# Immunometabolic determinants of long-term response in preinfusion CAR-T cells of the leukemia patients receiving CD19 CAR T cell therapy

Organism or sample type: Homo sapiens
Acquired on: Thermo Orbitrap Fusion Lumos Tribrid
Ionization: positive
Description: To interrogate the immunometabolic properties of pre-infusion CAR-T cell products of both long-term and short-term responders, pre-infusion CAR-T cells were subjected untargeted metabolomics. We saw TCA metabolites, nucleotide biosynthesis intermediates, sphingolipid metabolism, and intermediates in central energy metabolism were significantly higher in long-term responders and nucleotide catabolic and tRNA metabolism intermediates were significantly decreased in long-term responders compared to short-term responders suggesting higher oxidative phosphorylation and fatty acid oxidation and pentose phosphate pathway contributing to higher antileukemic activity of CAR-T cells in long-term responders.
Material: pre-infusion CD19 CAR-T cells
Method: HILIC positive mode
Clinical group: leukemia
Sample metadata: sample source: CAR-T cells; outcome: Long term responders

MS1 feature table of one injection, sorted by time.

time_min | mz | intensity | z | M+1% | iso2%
7.96 | 441.092 | 1.1e5 | - | - | -
7.97 | 83.060 | 5.8e5 | - | - | -
7.97 | 485.064 | 3.1e5 | - | - | -
7.97 | 381.079 | 1.0e5 | - | - | -
7.97 | 359.125 | 3.0e5 | 1 | 14 | -
7.97 | 161.092 | 1.1e5 | - | - | -
7.99 | 148.043 | 1.3e5 | - | - | -
8.00 | 130.159 | 9.1e5 | - | - | -
8.00 | 146.118 | 5.7e5 | 1 | 9 | -
8.00 | 126.136 | 5.4e5 | - | - | -
8.00 | 87.092 | 4.6e5 | - | - | -
8.00 | 97.076 | 3.8e5 | - | - | -
8.00 | 80.131 | 3.1e5 | - | - | -
8.00 | 255.101 | 1.5e5 | - | - | -
8.03 | 291.022 | 1.7e5 | - | - | -
8.04 | 83.060 | 5.8e5 | - | - | -
8.04 | 120.003 | 1.1e5 | - | - | -
8.05 | 268.998 | 4.9e5 | - | - | -
8.06 | 334.111 | 1.2e5 | - | - | -
8.06 | 312.129 | 1.1e5 | - | - | -
8.07 | 126.136 | 4.9e5 | - | - | -
8.08 | 87.092 | 4.4e5 | - | - | -
8.10 | 186.995 | 6.1e5 | - | - | -
8.10 | 351.002 | 4.3e5 | - | - | -
8.10 | 277.083 | 1.1e5 | - | - | -
8.11 | 257.090 | 1.1e5 | - | - | -
8.11 | 455.054 | 1.1e5 | - | - | -
8.13 | 97.076 | 3.6e5 | - | - | -
8.14 | 126.136 | 5.0e5 | - | - | -
8.14 | 123.055 | 4.3e5 | - | - | -
8.14 | 80.131 | 3.0e5 | - | - | -
8.14 | 111.055 | 2.2e5 | - | - | -
8.15 | 122.096 | 7.7e5 | - | - | -
8.15 | 83.060 | 5.7e5 | - | - | -
8.15 | 98.071 | 5.0e5 | - | - | -
8.16 | 127.087 | 3.1e5 | - | - | -
8.16 | 197.103 | 2.3e5 | - | - | -
8.16 | 124.087 | 1.7e5 | - | - | -
8.17 | 281.095 | 5.2e5 | - | - | -
8.17 | 80.131 | 2.8e5 | - | - | -
8.18 | 84.044 | 3.9e5 | - | - | -
8.18 | 97.076 | 3.7e5 | - | - | -
8.18 | 338.051 | 1.9e5 | - | - | -
8.18 | 184.073 | 1.1e5 | - | - | -
8.19 | 400.051 | 2.3e5 | - | - | -
8.19 | 365.070 | 1.5e5 | - | - | -
8.20 | 268.998 | 6.9e5 | - | - | -
8.20 | 124.052 | 4.6e5 | - | - | -
8.20 | 104.107 | 3.7e5 | - | - | -
8.20 | 221.019 | 3.3e5 | - | - | -
8.20 | 296.066 | 1.4e5 | - | - | -
8.20 | 362.095 | 1.1e5 | - | - | -
8.21 | 122.081 | 3.6e5 | - | - | -
8.22 | 84.044 | 6.1e5 | - | - | -
8.22 | 238.045 | 2.0e5 | - | - | -
8.22 | 216.063 | 1.9e5 | - | - | -
8.23 | 191.040 | 4.8e5 | - | - | -
8.24 | 137.071 | 1.1e5 | - | - | -
8.28 | 83.060 | 5.8e5 | - | - | -
8.28 | 87.092 | 5.5e5 | - | - | -
8.28 | 80.131 | 2.7e5 | - | - | -
8.28 | 95.060 | 2.6e5 | - | - | -
8.28 | 150.014 | 1.6e5 | - | - | -
8.28 | 158.154 | 1.1e5 | - | - | -
8.30 | 96.044 | 2.9e5 | - | - | -
8.30 | 106.050 | 2.4e5 | - | - | -
8.31 | 90.091 | 2.7e5 | - | - | -
8.31 | 186.995 | 1.0e6 | - | - | -
8.31 | 122.096 | 9.0e5 | - | - | -
8.31 | 351.002 | 6.8e5 | - | - | -
8.31 | 87.092 | 5.3e5 | - | - | -
8.31 | 433.005 | 4.1e5 | - | - | -
8.31 | 284.972 | 2.7e5 | - | - | -
8.33 | 185.078 | 1.3e5 | - | - | -
8.37 | 133.061 | 7.4e5 | - | - | -
8.37 | 83.060 | 5.9e5 | - | - | -
8.37 | 87.055 | 2.1e5 | - | - | -
8.37 | 203.053 | 1.9e5 | - | - | -
8.37 | 385.129 | 1.7e5 | - | - | -
8.38 | 87.092 | 5.5e5 | - | - | -
8.38 | 96.044 | 3.2e5 | - | - | -
8.38 | 130.159 | 8.5e5 | - | - | -
8.38 | 124.052 | 4.2e5 | - | - | -
8.38 | 129.102 | 3.7e5 | - | - | -
8.38 | 113.071 | 2.9e5 | - | - | -
8.38 | 198.053 | 2.6e5 | - | - | -
8.38 | 310.115 | 1.1e5 | - | - | -
8.39 | 186.995 | 9.4e5 | - | - | -
8.39 | 133.061 | 7.7e5 | 1 | 5 | -
8.39 | 351.002 | 5.3e5 | - | - | -
8.39 | 97.076 | 3.9e5 | 1 | 7 | -
8.39 | 195.003 | 2.4e5 | - | - | -
8.39 | 177.025 | 2.0e5 | - | - | -
8.40 | 260.027 | 9.5e5 | 1 | 6 | -
8.40 | 95.060 | 2.5e5 | - | - | -
8.41 | 379.986 | 1.4e5 | - | - | -
8.42 | 365.105 | 4.5e5 | - | - | -
8.42 | 90.091 | 3.1e5 | - | - | -
8.42 | 176.103 | 2.4e5 | - | - | -
8.42 | 159.076 | 1.9e5 | - | - | -
8.43 | 122.096 | 8.8e5 | - | - | -
8.43 | 96.044 | 3.4e5 | - | - | -
8.43 | 138.091 | 1.6e5 | - | - | -
8.46 | 123.055 | 4.3e5 | - | - | -
8.46 | 186.995 | 1.2e6 | - | - | -
8.46 | 433.005 | 1.0e6 | - | - | -
8.46 | 351.002 | 9.0e5 | - | - | -
8.46 | 104.992 | 7.8e5 | - | - | -
8.46 | 515.008 | 6.5e5 | - | - | -
8.46 | 83.060 | 5.7e5 | - | - | -
8.46 | 284.972 | 5.5e5 | - | - | -
8.46 | 124.052 | 4.6e5 | - | - | -
8.46 | 164.930 | 3.4e5 | - | - | -
8.46 | 239.106 | 3.2e5 | - | - | -
8.46 | 261.088 | 3.1e5 | - | - | -
8.46 | 202.969 | 1.3e5 | - | - | -
8.46 | 244.954 | 1.2e5 | - | - | -
8.46 | 344.985 | 1.1e5 | - | - | -
8.46 | 262.982 | 1.1e5 | - | - | -
8.47 | 214.969 | 2.2e5 | - | - | -
8.49 | 122.096 | 9.5e5 | - | - | -
8.49 | 97.076 | 3.8e5 | - | - | -
8.49 | 127.087 | 3.8e5 | - | - | -
8.51 | 87.092 | 6.1e5 | - | - | -
8.51 | 83.060 | 5.9e5 | - | - | -
8.51 | 111.055 | 2.4e5 | - | - | -
8.51 | 503.908 | 1.2e5 | - | - | -
8.51 | 581.885 | 1.0e5 | - | - | -
8.53 | 610.092 | 1.0e5 | - | - | -
8.53 | 83.060 | 6.0e5 | - | - | -
8.53 | 90.091 | 3.8e5 | - | - | -
8.53 | 97.076 | 3.8e5 | - | - | -
8.53 | 588.110 | 3.3e5 | 1 | 26 | -
8.53 | 100.076 | 2.8e5 | - | - | -
8.53 | 167.090 | 2.3e5 | - | - | -
8.53 | 427.044 | 1.3e5 | - | - | -
8.53 | 386.026 | 1.2e5 | - | - | -
8.54 | 392.034 | 1.3e6 | 1 | 11 | -
8.54 | 695.133 | 4.0e5 | 1 | 28 | -
8.54 | 717.114 | 3.6e5 | 1 | 25 | -
8.54 | 113.071 | 3.0e5 | - | - | -
8.54 | 228.020 | 2.8e5 | - | - | -
8.54 | 426.048 | 2.4e5 | - | - | -
8.54 | 346.055 | 1.7e5 | - | - | -
8.54 | 137.071 | 1.1e5 | - | - | -
8.54 | 739.096 | 1.1e5 | - | - | -
8.55 | 127.087 | 3.6e5 | - | - | -
8.55 | 212.078 | 3.5e5 | - | - | -
8.55 | 345.071 | 1.1e5 | - | - | -
8.56 | 364.065 | 8.0e5 | 1 | 11 | -
8.56 | 333.086 | 5.4e5 | 1 | 12 | -
8.56 | 349.117 | 5.3e5 | 1 | 14 | -
8.56 | 129.102 | 4.4e5 | - | - | -
8.56 | 490.011 | 1.8e5 | - | - | -
8.56 | 355.069 | 1.5e5 | - | - | -
8.56 | 386.047 | 1.2e5 | - | - | -
8.57 | 189.087 | 1.2e6 | 1 | 8 | -
8.57 | 87.092 | 6.1e5 | - | - | -
8.57 | 170.165 | 4.3e5 | 1 | 8 | -
8.57 | 96.044 | 4.1e5 | - | - | -
8.57 | 266.088 | 3.7e5 | - | - | -
8.58 | 511.993 | 1.5e5 | - | - | -
8.60 | 130.159 | 9.6e5 | - | - | -
8.60 | 152.047 | 3.8e5 | - | - | -
8.60 | 380.149 | 2.8e5 | - | - | -
8.60 | 119.090 | 1.1e5 | - | - | -
8.61 | 252.020 | 5.2e5 | 1 | 12 | -
8.61 | 97.076 | 4.2e5 | - | - | -
8.61 | 186.995 | 1.9e5 | - | - | -
8.61 | 229.004 | 1.5e5 | - | - | -
8.61 | 274.274 | 1.2e5 | - | - | -
8.61 | 183.094 | 1.1e5 | - | - | -
8.62 | 122.096 | 9.4e5 | - | - | -
8.62 | 210.993 | 2.4e5 | - | - | -
8.63 | 87.092 | 6.9e5 | 1 | 6 | -
8.63 | 95.060 | 2.7e5 | - | - | -
8.65 | 347.025 | 1.1e6 | 1 | 11 | -
8.65 | 369.007 | 9.8e5 | 1 | 11 | -
8.65 | 466.984 | 1.9e5 | - | - | -
8.66 | 162.076 | 1.4e6 | 1 | 6 | -
8.66 | 122.081 | 3.3e5 | - | - | -
8.66 | 111.055 | 2.6e5 | - | - | -
8.66 | 97.028 | 2.4e5 | - | - | -
8.66 | 488.966 | 1.3e5 | - | - | -
8.67 | 206.102 | 6.0e5 | 1 | 8 | -
8.67 | 121.084 | 1.3e5 | - | - | -
8.69 | 140.002 | 6.0e5 | - | - | -
8.69 | 90.091 | 4.1e5 | - | - | -
8.69 | 97.076 | 3.4e5 | - | - | -
8.69 | 175.071 | 1.8e5 | - | - | -
8.69 | 165.051 | 1.7e5 | - | - | -
8.69 | 200.023 | 1.1e5 | - | - | -
8.69 | 181.029 | 4.5e5 | - | - | -
8.69 | 157.975 | 1.9e5 | - | - | -
8.69 | 361.066 | 1.9e5 | - | - | -
8.70 | 96.044 | 3.9e5 | - | - | -
8.71 | 87.092 | 6.6e5 | - | - | -
8.71 | 126.136 | 4.8e5 | 1 | 6 | -
8.71 | 158.012 | 2.0e5 | - | - | -
8.72 | 192.024 | 3.9e5 | - | - | -
8.72 | 111.055 | 2.6e5 | - | - | -
8.72 | 80.049 | 2.3e5 | - | - | -
8.72 | 393.018 | 2.2e5 | - | - | -
8.72 | 139.988 | 1.9e5 | - | - | -
8.72 | 311.983 | 1.5e5 | - | - | -
8.73 | 159.113 | 1.5e6 | - | - | -
8.73 | 371.036 | 1.3e6 | 1 | 12 | -
8.73 | 129.102 | 4.3e5 | - | - | -
8.73 | 100.076 | 3.1e5 | - | - | -
8.73 | 203.150 | 1.8e5 | - | - | -
8.73 | 490.995 | 1.1e5 | - | - | -
8.74 | 137.046 | 1.2e6 | 1 | 6 | -
8.74 | 102.055 | 1.1e6 | 1 | 6 | -
8.74 | 142.948 | 9.6e5 | - | - | -
8.74 | 262.907 | 6.0e5 | - | - | -
8.74 | 124.052 | 5.0e5 | - | - | -
8.74 | 96.044 | 4.2e5 | - | - | -
8.74 | 382.866 | 1.6e5 | - | - | -
8.74 | 300.892 | 1.3e5 | - | - | -
8.74 | 352.055 | 1.2e5 | - | - | -
8.75 | 74.096 | 1.1e6 | - | - | -
8.75 | 87.092 | 6.3e5 | - | - | -
8.75 | 330.073 | 5.7e5 | 1 | 13 | -
8.75 | 90.091 | 4.5e5 | - | - | -
8.77 | 358.876 | 3.6e5 | - | - | -
8.77 | 111.055 | 2.5e5 | - | - | -
8.78 | 563.913 | 1.4e5 | - | - | -
8.78 | 465.936 | 1.2e5 | - | - | -
8.78 | 188.176 | 1.0e5 | - | - | -
8.80 | 336.894 | 1.5e6 | 1 | 4 | -
8.80 | 438.843 | 1.1e6 | - | - | -
8.80 | 396.861 | 7.6e5 | 1 | 12 | 7
8.80 | 420.897 | 6.3e5 | 1 | 10 | -
8.80 | 83.060 | 5.6e5 | - | - | -
8.80 | 460.824 | 3.2e5 | - | - | -
8.80 | 518.874 | 3.0e5 | 1 | 10 | -
8.80 | 98.984 | 2.7e5 | - | - | -
8.80 | 522.846 | 2.1e5 | - | - | -
8.80 | 498.809 | 1.8e5 | - | - | -
8.80 | 654.770 | 1.8e5 | - | - | -
8.80 | 386.949 | 1.4e5 | - | - | -
8.80 | 356.076 | 1.4e5 | - | - | -
8.81 | 171.149 | 3.1e5 | - | - | -
8.81 | 556.793 | 2.6e5 | - | - | -
8.81 | 414.884 | 1.3e5 | - | - | -
8.81 | 598.840 | 1.1e5 | - | - | -
8.82 | 340.931 | 4.4e5 | 1 | 11 | 7
8.82 | 476.827 | 4.3e5 | 1 | 10 | -
8.82 | 430.862 | 3.0e5 | - | - | -
8.82 | 364.967 | 2.6e5 | - | - | -
8.82 | 442.879 | 2.3e5 | - | - | -
8.82 | 332.885 | 2.1e5 | - | - | -
8.82 | 433.887 | 2.0e5 | - | - | -
8.82 | 137.071 | 1.2e5 | - | - | -
8.83 | 316.895 | 5.1e5 | - | - | -
8.83 | 456.828 | 3.7e5 | - | - | -
8.83 | 376.861 | 3.4e5 | 1 | 20 | -
8.83 | 418.843 | 2.3e5 | - | - | -
8.83 | 578.775 | 2.1e5 | - | - | -
8.83 | 353.921 | 1.9e5 | - | - | -
8.83 | 536.794 | 1.8e5 | - | - | -
8.83 | 516.794 | 1.3e5 | - | - | -
8.83 | 454.839 | 1.3e5 | - | - | -
8.83 | 616.760 | 1.1e5 | - | - | -
8.83 | 338.877 | 1.1e5 | - | - | -
8.83 | 448.835 | 1.0e5 | - | - | -
8.85 | 302.946 | 7.8e5 | 1 | 5 | -
8.85 | 350.858 | 1.8e5 | - | - | -
8.85 | 391.884 | 1.3e5 | - | - | -
8.87 | 124.052 | 5.3e5 | - | - | -
8.87 | 188.139 | 1.7e5 | - | - | -
8.89 | 96.044 | 4.3e5 | - | - | -
8.91 | 98.071 | 1.5e6 | - | - | -
8.91 | 380.858 | 3.4e5 | - | - | -
8.91 | 346.009 | 1.2e5 | - | - | -
8.91 | 219.098 | 1.1e5 | - | - | -
8.92 | 96.044 | 4.9e5 | - | - | -
8.92 | 129.102 | 4.6e5 | - | - | -
8.92 | 90.091 | 4.5e5 | - | - | -
8.92 | 97.076 | 3.1e5 | - | - | -
8.92 | 275.935 | 2.1e5 | - | - | -
8.93 | 83.060 | 5.6e5 | - | - | -
8.94 | 346.041 | 5.7e5 | 1 | 12 | -
8.94 | 293.098 | 5.3e5 | 1 | 10 | -
8.94 | 249.108 | 2.1e5 | - | - | -
8.94 | 324.928 | 3.3e5 | - | - | -
8.94 | 262.907 | 2.6e5 | - | - | -
8.94 | 174.124 | 1.3e5 | - | - | -
8.95 | 112.050 | 6.1e5 | - | - | -
8.95 | 134.045 | 5.3e5 | - | - | -
8.95 | 180.088 | 3.3e5 | - | - | -
8.95 | 187.225 | 1.7e5 | - | - | -
8.95 | 295.903 | 1.2e5 | - | - | -
8.96 | 123.100 | 1.2e5 | - | - | -
8.98 | 152.057 | 6.9e5 | 1 | 5 | -
8.98 | 90.091 | 4.8e5 | - | - | -
8.98 | 95.060 | 3.0e5 | - | - | -
8.98 | 114.066 | 1.8e5 | - | - | -
8.99 | 386.047 | 1.3e6 | 1 | 11 | -
8.99 | 396.055 | 2.1e5 | - | - | -
8.99 | 380.060 | 1.3e5 | - | - | -
8.99 | 546.045 | 1.0e5 | - | - | -
9.00 | 83.060 | 5.8e5 | - | - | -
9.01 | 124.087 | 5.0e5 | - | - | -
9.02 | 186.222 | 1.3e6 | - | - | -
9.02 | 87.092 | 6.9e5 | - | - | -
9.02 | 536.165 | 6.2e5 | 1 | 47 | -
9.02 | 111.055 | 2.9e5 | - | - | -
9.02 | 293.908 | 2.8e5 | - | - | -
9.02 | 236.957 | 2.0e5 | - | - | -
9.02 | 283.019 | 1.8e5 | - | - | -
9.02 | 243.027 | 1.6e5 | - | - | -
9.02 | 431.073 | 1.1e5 | - | - | -
9.02 | 124.052 | 6.5e5 | - | - | -
9.02 | 123.055 | 5.9e5 | - | - | -
9.02 | 336.140 | 1.3e5 | 1 | 26 | -
9.03 | 501.059 | 2.9e5 | - | - | -
9.03 | 392.883 | 1.2e5 | - | - | -
9.03 | 156.042 | 1.1e5 | - | - | -
9.05 | 183.053 | 1.2e6 | - | - | -
9.05 | 115.039 | 1.1e6 | - | - | -
9.05 | 341.108 | 3.6e5 | 1 | 14 | -
9.05 | 513.015 | 2.1e5 | 1 | 19 | 38
9.05 | 234.097 | 1.4e5 | - | - | -
9.05 | 492.156 | 1.3e5 | - | - | -
9.05 | 103.039 | 1.0e5 | - | - | -
9.06 | 197.066 | 1.3e6 | 1 | 6 | -
9.06 | 330.140 | 9.6e5 | 1 | 16 | -
9.06 | 335.095 | 9.1e5 | 1 | 13 | -
9.06 | 125.023 | 9.0e5 | - | - | -
9.06 | 97.028 | 6.7e5 | 1 | 7 | -
9.06 | 397.074 | 6.1e5 | 1 | 17 | -
9.06 | 85.028 | 5.0e5 | - | - | -
9.06 | 300.129 | 3.4e5 | - | - | -
9.06 | 739.211 | 2.8e5 | 1 | 30 | -
9.06 | 174.076 | 2.1e5 | - | - | -
9.06 | 210.993 | 2.1e5 | - | - | -
9.06 | 295.103 | 1.6e5 | - | - | -
9.06 | 374.129 | 1.4e5 | - | - | -
9.06 | 265.092 | 1.4e5 | - | - | -
9.06 | 73.028 | 1.3e5 | - | - | -
9.06 | 122.081 | 1.2e5 | - | - | -
9.06 | 761.192 | 1.2e5 | - | - | -
9.06 | 415.038 | 1.1e5 | - | - | -
9.07 | 500.138 | 1.0e6 | 1 | 17 | -
9.07 | 305.085 | 5.1e5 | 1 | 15 | -
9.07 | 90.091 | 4.9e5 | - | - | -
9.07 | 252.020 | 4.5e5 | 1 | 11 | -
9.07 | 228.020 | 2.4e5 | - | - | -
9.07 | 87.044 | 2.0e5 | - | - | -
9.07 | 404.176 | 1.9e5 | - | - | -
9.07 | 189.123 | 1.6e5 | - | - | -
9.07 | 123.080 | 1.6e5 | - | - | -
9.07 | 229.004 | 1.5e5 | - | - | -
9.07 | 152.071 | 1.5e5 | - | - | -
9.08 | 74.096 | 1.2e6 | - | - | -
9.08 | 96.044 | 5.5e5 | - | - | -
9.08 | 403.082 | 5.1e5 | - | - | -
9.08 | 582.061 | 3.0e5 | 1 | 19 | -
9.08 | 154.044 | 1.4e5 | - | - | -
9.08 | 124.076 | 1.1e5 | - | - | -
9.09 | 137.071 | 1.3e5 | - | - | -
9.10 | 130.097 | 2.7e5 | - | - | -
9.11 | 489.115 | 6.1e5 | 1 | 13 | -
9.11 | 124.052 | 7.4e5 | - | - | -
9.11 | 283.046 | 1.3e5 | - | - | -
9.12 | 380.060 | 1.4e5 | - | - | -
9.13 | 335.074 | 3.0e5 | - | - | -
9.13 | 610.184 | 2.7e5 | - | - | -
9.14 | 608.089 | 1.2e6 | 1 | 19 | 6
9.14 | 630.071 | 4.2e5 | 1 | 21 | -
9.14 | 204.087 | 3.8e5 | 1 | 10 | -
9.14 | 138.055 | 3.7e5 | - | - | -
9.14 | 95.060 | 3.0e5 | - | - | -
9.14 | 130.086 | 2.7e5 | - | - | -
9.14 | 186.076 | 2.7e5 | - | - | -
9.14 | 426.991 | 2.4e5 | - | - | -
9.14 | 144.066 | 1.9e5 | - | - | -
9.14 | 405.010 | 1.6e5 | - | - | -
9.15 | 84.081 | 1.3e5 | - | - | -
9.16 | 147.113 | 6.6e5 | 1 | 7 | -
9.16 | 164.008 | 3.3e5 | - | - | -
9.17 | 447.068 | 9.6e5 | 1 | 13 | -
9.17 | 324.059 | 9.1e5 | 1 | 10 | -
9.17 | 74.096 | 9.0e5 | - | - | -
9.17 | 87.092 | 7.3e5 | - | - | -
9.17 | 112.050 | 4.4e5 | - | - | -
9.17 | 346.041 | 3.4e5 | 1 | 15 | -
9.17 | 101.107 | 2.9e5 | - | - | -
9.17 | 246.156 | 1.4e5 | - | - | -
9.19 | 83.060 | 5.4e5 | - | - | -
9.19 | 90.091 | 5.2e5 | - | - | -
9.19 | 97.076 | 4.0e5 | - | - | -
9.19 | 156.077 | 2.7e5 | - | - | -
9.19 | 165.051 | 2.3e5 | - | - | -
9.19 | 615.155 | 1.4e5 | 1 | 26 | -
9.19 | 202.994 | 1.1e5 | - | - | -
9.20 | 133.097 | 1.9e5 | - | - | -
9.21 | 322.071 | 3.3e5 | - | - | -
9.21 | 262.907 | 1.5e5 | - | - | -
